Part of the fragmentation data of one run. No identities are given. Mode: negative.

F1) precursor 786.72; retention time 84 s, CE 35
10 to 50% | 416.65 726.93 280.64 454.43 520.44 562.52 404.48 766.81 370.86
over 50% | 786.69

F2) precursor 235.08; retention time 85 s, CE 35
10 to 50% | 170.63 214.28 166.31 194.34 150.69 206.18 136.32 134.28
over 50% | 216.41 171.47

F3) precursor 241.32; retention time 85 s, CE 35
10 to 50% | 136.11 158.58 156.31 192.48 154.32
over 50% | 132.35 220.36 116.37 178.79 196.55

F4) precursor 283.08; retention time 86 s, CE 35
10 to 50% | 198.33 239.31 178.55 216.25 264.45
over 50% | 222.35 262.43 242.32 214.47 194.46

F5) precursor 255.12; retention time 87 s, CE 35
10 to 50% | 234.37 214.41 142.40 152.35 194.40 236.34 190.50 186.38 158.35
over 50% | 170.29

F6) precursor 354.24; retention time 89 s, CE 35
up to 10% | 137.40 309.60 333.49 250.47 238.45 335.32
10 to 50% | 313.67 180.27 138.33
over 50% | 354.30

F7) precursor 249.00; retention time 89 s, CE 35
up to 10% | 151.04 229.02
10 to 50% | 220.21 144.12 182.24 204.24 140.29 188.22
over 50% | 228.47 249.39

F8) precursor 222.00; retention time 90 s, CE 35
10 to 50% | 185.44
over 50% | 203.17

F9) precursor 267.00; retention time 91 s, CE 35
up to 10% | 208.04 246.25
10 to 50% | 208.47
over 50% | 150.22

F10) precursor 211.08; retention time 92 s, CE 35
up to 10% | 138.32 155.31 136.42 190.49
10 to 50% | 152.24 166.34 142.32 182.26 170.39
over 50% | 172.43

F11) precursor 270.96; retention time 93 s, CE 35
up to 10% | 211.88
10 to 50% | 210.21 150.10 216.24 154.13
over 50% | 152.15 212.28

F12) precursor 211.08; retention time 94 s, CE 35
10 to 50% | 174.28 156.34 146.76 142.30 138.52 150.42 155.41 170.30
over 50% | 172.62 152.24

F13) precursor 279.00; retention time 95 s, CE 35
10 to 50% | 258.84 150.15 260.40 198.24 238.23 142.46 220.01
over 50% | 152.19 232.30 210.21

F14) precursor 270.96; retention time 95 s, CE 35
up to 10% | 150.06 216.38 210.15
10 to 50% | 211.96 152.85
over 50% | 152.16 154.24

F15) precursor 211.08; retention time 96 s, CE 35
10 to 50% | 166.47 152.21 174.26 192.43 155.18 170.29 150.14 182.10
over 50% | 172.46 142.37

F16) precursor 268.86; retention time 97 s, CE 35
10 to 50% | 210.25 152.92 208.09
over 50% | 152.16 150.19

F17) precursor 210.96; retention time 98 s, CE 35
10 to 50% | 152.34 170.22 192.36 162.28 190.32 142.33 140.38 166.56
over 50% | 172.43 211.21

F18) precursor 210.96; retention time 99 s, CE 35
up to 10% | 155.42 211.27
10 to 50% | 190.27 164.59 152.39 157.68 166.37 192.74
over 50% | 172.49

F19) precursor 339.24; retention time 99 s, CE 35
10 to 50% | 270.43 320.59 214.37 140.11
over 50% | 298.28 318.37 162.47 224.43 202.47 278.39

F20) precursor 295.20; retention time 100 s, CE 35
10 to 50% | 234.20 230.22 254.39 206.36 226.36 178.56 190.25 274.49
over 50% | 114.27 276.37

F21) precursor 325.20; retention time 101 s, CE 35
up to 10% | 264.10
10 to 50% | 284.33 218.40 325.53 244.36 306.34 169.04 114.25
over 50% | 304.43 278.43

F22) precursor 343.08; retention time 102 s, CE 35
10 to 50% | 324.49 146.34 262.43 216.27 115.52 282.32 238.00 274.21
over 50% | 322.37 302.39

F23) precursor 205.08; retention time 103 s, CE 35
up to 10% | 186.18 164.37
over 50% | 158.37

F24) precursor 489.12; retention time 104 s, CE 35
10 to 50% | 428.43 364.42 468.42 316.44 322.41 324.47 424.45 470.63 408.42
over 50% | 448.40

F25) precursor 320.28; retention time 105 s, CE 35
10 to 50% | 205.41 299.40 239.45 280.16 114.08 195.40 273.40
over 50% | 320.40 259.35 300.38

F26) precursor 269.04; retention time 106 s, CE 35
up to 10% | 172.73 203.90 206.62 248.83
10 to 50% | 248.34 222.13 108.60 228.33 224.64
over 50% | 118.38

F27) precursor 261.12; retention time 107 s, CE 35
up to 10% | 196.43 240.20 213.25 192.53 118.80 200.30
10 to 50% | 156.58 220.37
over 50% | 214.50

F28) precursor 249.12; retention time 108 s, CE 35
10 to 50% | 160.63 132.34 220.35 164.31 158.42
over 50% | 204.37 184.62 202.47 112.12 228.33

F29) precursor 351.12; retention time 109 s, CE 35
10 to 50% | 332.31 290.30 222.03 176.60 133.28 142.31
over 50% | 330.46 310.42 226.44 246.37

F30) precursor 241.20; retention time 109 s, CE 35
10 to 50% | 220.42 172.42 222.82 200.39 154.41 192.67 116.43 156.43
over 50% | 132.35 196.42

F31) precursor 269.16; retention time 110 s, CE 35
up to 10% | 206.85
10 to 50% | 180.48 248.55 206.38
over 50% | 118.30 224.45 228.31

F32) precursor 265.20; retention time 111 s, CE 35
10 to 50% | 180.57 132.48 111.96 154.42 110.28 236.50
over 50% | 244.37 204.55 216.43 220.24

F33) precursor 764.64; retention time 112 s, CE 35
10 to 50% | 724.68 512.34 500.62 744.60
over 50% | 764.55 563.26 604.74 338.28 676.68 540.53

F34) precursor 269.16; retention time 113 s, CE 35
10 to 50% | 118.33 224.48 228.27 248.33 164.30 208.38 178.49 269.40
over 50% | 206.46 180.35

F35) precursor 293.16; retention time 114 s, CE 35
10 to 50% | 176.21 248.46 208.25 179.23
over 50% | 232.39 252.38 192.41 164.62 220.60 272.30

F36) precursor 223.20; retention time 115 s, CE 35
10 to 50% | 116.23 194.57 158.30 223.14 138.50 155.20
over 50% | 182.46 202.34 186.57 178.46

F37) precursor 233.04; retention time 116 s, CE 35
up to 10% | 188.38 166.36 172.44 117.03
10 to 50% | 186.56 233.37 212.16 204.29 130.42
over 50% | 214.32

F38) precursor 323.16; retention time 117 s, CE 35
10 to 50% | 218.41 171.46 178.43 198.50 238.29 258.44 192.34 242.24
over 50% | 302.39 282.31

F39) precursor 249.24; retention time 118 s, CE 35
10 to 50% | 249.43 184.33 164.39 116.37 180.14 188.15 208.45 204.21 220.70
over 50% | 228.37

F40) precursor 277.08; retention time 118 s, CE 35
10 to 50% | 188.39 160.25 216.37 144.66 128.62 204.84 124.29
over 50% | 256.29 192.45 236.52

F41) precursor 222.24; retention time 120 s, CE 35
up to 10% | 155.16 222.16 153.47
over 50% | 185.43

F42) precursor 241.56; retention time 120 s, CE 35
up to 10% | 195.18 214.21
10 to 50% | 180.56 133.28 181.41 197.33 132.58 152.52 160.50
over 50% | 241.59

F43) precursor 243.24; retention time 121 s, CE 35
10 to 50% | 174.38 130.32 182.33 154.28 158.24 181.64 128.30
over 50% | 196.48 222.52 202.47

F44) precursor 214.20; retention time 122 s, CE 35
up to 10% | 156.47
over 50% | 155.46

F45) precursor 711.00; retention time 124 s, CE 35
10 to 50% | 590.59 304.51
over 50% | 710.65 486.50 526.45 690.70 390.73 626.50 466.31 546.50

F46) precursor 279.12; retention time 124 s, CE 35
up to 10% | 132.34
10 to 50% | 258.42 194.26 230.40 112.25 218.12 192.24 218.58
over 50% | 238.40 242.16

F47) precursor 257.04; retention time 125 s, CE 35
10 to 50% | 216.42 194.64 196.51 238.55 196.97 184.58 192.27
over 50% | 210.45 236.59 154.44

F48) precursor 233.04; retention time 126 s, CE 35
up to 10% | 128.76 147.47 124.19
10 to 50% | 186.38 212.43 204.57 116.21 192.40
over 50% | 214.30

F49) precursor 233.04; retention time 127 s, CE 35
up to 10% | 204.56 114.18 188.29 148.24 166.31
10 to 50% | 212.34 186.32
over 50% | 214.39

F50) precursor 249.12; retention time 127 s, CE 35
up to 10% | 101.94
10 to 50% | 172.13 164.51 208.15 116.18 132.48
over 50% | 204.57 228.34 160.38

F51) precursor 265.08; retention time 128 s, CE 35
10 to 50% | 176.45 217.05 112.20 116.47 224.38 180.39 220.46
over 50% | 244.41 178.34 265.01

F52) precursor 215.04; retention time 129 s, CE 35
up to 10% | 154.17 196.38
10 to 50% | 155.43 157.32
over 50% | 156.35

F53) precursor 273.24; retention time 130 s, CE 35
10 to 50% | 228.13 222.68 252.27 160.54
over 50% | 228.62 170.51 168.34 208.44 232.12 226.33

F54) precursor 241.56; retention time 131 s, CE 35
up to 10% | 161.04 181.21 224.51
10 to 50% | 180.45 197.63 196.42 132.39 116.21 221.55
over 50% | 241.45

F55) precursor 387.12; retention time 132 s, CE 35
10 to 50% | 322.44 222.87 214.21 298.23
over 50% | 366.47 346.34 326.46 280.47 213.48 306.44

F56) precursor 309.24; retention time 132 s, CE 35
10 to 50% | 135.37 208.48 184.38 264.38 244.36 290.40 182.21 246.68 268.55
over 50% | 204.31

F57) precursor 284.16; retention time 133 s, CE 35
10 to 50% | 235.31 224.64 165.24 222.57 243.48
over 50% | 239.61 265.38 221.66 284.30 237.63

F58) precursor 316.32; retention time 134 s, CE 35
up to 10% | 235.80
10 to 50% | 269.77 246.37 272.25 200.04 207.37 251.28
over 50% | 316.43 297.47 313.67

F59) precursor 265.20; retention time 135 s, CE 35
10 to 50% | 236.54 176.88
over 50% | 265.48

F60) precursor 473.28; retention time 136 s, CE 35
over 50% | 326.40

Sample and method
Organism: Mus musculus
Mass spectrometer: ABI Sciex 5500 QTrap
Preparation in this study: Lens homogenized in PBS, chloroform/methanol extraction with NaCl phase separation, dried organic phase reconstituted in chloroform/methanol; reversed-phase C18 LC, negative mode on ABI Sciex 5500 QTrap (EMS with IDA, precursor scans).
Method: EMS with IDA, negative mode, C18
Genotype: wild type
Time: embryonic day 18.5
Material: embryonic eye lens
Sample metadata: chromatography: Reversed phase; Thermo Accucore C18 (100 x 4.6mm, 2um)
Title: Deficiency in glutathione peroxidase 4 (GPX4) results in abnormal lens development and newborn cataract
